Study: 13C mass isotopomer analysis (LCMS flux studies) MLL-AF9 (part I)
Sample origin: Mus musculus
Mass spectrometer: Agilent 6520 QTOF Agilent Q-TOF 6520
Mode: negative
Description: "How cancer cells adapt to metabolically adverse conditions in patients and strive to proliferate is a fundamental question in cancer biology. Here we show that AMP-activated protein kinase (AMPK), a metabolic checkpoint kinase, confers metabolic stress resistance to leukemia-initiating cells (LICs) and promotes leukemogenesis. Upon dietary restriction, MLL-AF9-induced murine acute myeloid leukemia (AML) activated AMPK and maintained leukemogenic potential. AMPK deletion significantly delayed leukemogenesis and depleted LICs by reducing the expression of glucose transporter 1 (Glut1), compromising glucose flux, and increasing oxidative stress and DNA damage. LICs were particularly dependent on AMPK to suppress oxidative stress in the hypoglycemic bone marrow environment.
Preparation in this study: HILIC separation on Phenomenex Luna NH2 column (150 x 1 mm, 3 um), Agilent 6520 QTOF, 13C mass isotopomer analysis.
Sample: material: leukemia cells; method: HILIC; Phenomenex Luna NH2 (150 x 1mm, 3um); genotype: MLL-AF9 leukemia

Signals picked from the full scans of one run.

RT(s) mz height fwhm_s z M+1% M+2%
605 122.071 1.5e3 24 - - -
606 111.015 3.3e3 44 - - -
606 821.595 2.6e3 46 - - -
606 151.058 1.3e3 20 - - -
606 171.078 1.2e3 30 - - -
607 645.449 5.5e3 63 - - -
607 347.090 2.5e3 57 1 28 -
607 334.057 1.9e3 16 - - -
607 332.915 1.7e3 31 - - -
607 242.046 1.6e3 14 - - -
607 401.046 1.4e3 16 - - -
608 215.051 3.5e3 18 - - -
608 577.497 2.4e3 113 - - -
608 205.072 1.6e3 31 - - -
610 263.074 3.6e3 39 - - -
610 261.056 2.3e3 104 - - -
610 745.551 2.0e3 59 - - -
611 140.011 2.3e3 22 - - -
611 828.615 2.0e3 34 - - -
611 389.124 1.8e3 58 - - -
611 333.097 1.4e3 16 - - -
611 515.272 1.3e3 22 - - -
612 176.046 1.3e3 31 - - -
613 332.062 5.1e3 24 - - -
614 673.481 4.3e3 63 - - -
614 744.551 4.1e3 139 - - -
614 272.006 2.9e3 18 - - -
614 244.093 1.3e3 44 - - -
614 634.485 1.2e3 8 - - -
615 155.059 2.3e3 8 - - -
616 273.130 2.0e3 15 - - -
617 210.033 1.5e3 17 - - -
618 350.108 4.4e3 79 - - -
618 251.032 1.4e3 27 - - -
619 671.464 1.6e3 61 - - -
619 758.426 1.5e3 24 - - -
619 129.090 1.4e3 41 - - -
619 134.047 1.4e3 33 - - -
620 329.093 2.8e3 59 - - -
620 423.093 2.1e3 114 - - -
620 205.077 1.4e3 24 - - -
620 121.029 1.4e3 76 - - -
621 659.536 2.8e3 24 - - -
621 276.932 1.6e3 38 - - -
621 672.482 1.3e3 43 - - -
621 415.176 1.2e3 52 - - -
622 515.277 1.4e3 29 - - -
623 345.089 4.9e3 116 - - -
623 383.112 4.1e3 24 1 27 -
623 239.003 3.8e3 44 - - -
623 674.484 2.0e3 61 - - -
623 151.059 1.7e3 23 - - -
623 242.077 1.5e3 7 - - -
624 770.533 2.2e3 72 - - -
624 210.033 1.7e3 13 - - -
625 330.124 2.7e3 15 - - -
625 330.082 2.4e3 37 - - -
625 215.043 2.0e3 7 - - -
625 769.535 2.0e3 71 - - -
625 136.033 1.8e3 36 - - -
625 390.128 1.5e3 24 - - -
625 372.134 1.4e3 70 - - -
626 217.012 2.3e3 8 - - -
626 317.096 1.8e3 28 - - -
626 837.543 1.5e3 47 - - -
627 369.237 2.6e3 8 - - -
627 620.437 2.3e3 63 - - -
627 306.074 2.2e3 49 - - -
627 766.533 1.4e3 30 - - -
628 768.532 3.9e3 92 - - -
628 195.033 1.7e3 59 - - -
628 401.042 1.4e3 20 - - -
628 271.153 1.4e3 22 - - -
629 388.131 2.8e3 78 - - -
629 863.566 1.4e3 37 - - -
630 331.106 3.3e3 60 - - -
630 849.643 2.5e3 20 1 61 29
630 523.112 1.3e3 54 - - -
630 333.104 1.3e3 10 - - -
630 304.063 1.2e3 10 - - -
631 820.608 2.0e3 13 - - -
631 267.096 1.3e3 20 - - -
632 316.979 2.0e3 20 - - -
633 215.035 1.6e3 15 - - -
634 210.931 3.0e3 37 - - -
634 797.547 2.2e3 75 - - -
634 745.557 1.9e3 50 - - -
634 230.076 1.6e3 25 - - -
635 396.140 3.0e3 27 - - -
635 724.515 1.9e3 87 - - -
635 317.096 1.7e3 27 - - -
635 316.062 1.6e3 50 - - -
636 159.844 1.4e3 35 - - -
636 617.240 1.3e3 56 - - -
636 177.031 1.2e3 41 - - -
637 242.080 2.0e3 8 - - -
638 242.076 2.0e3 16 - - -
638 214.913 1.4e3 47 - - -
639 248.043 2.1e3 34 - - -
639 303.079 1.3e3 47 - - -
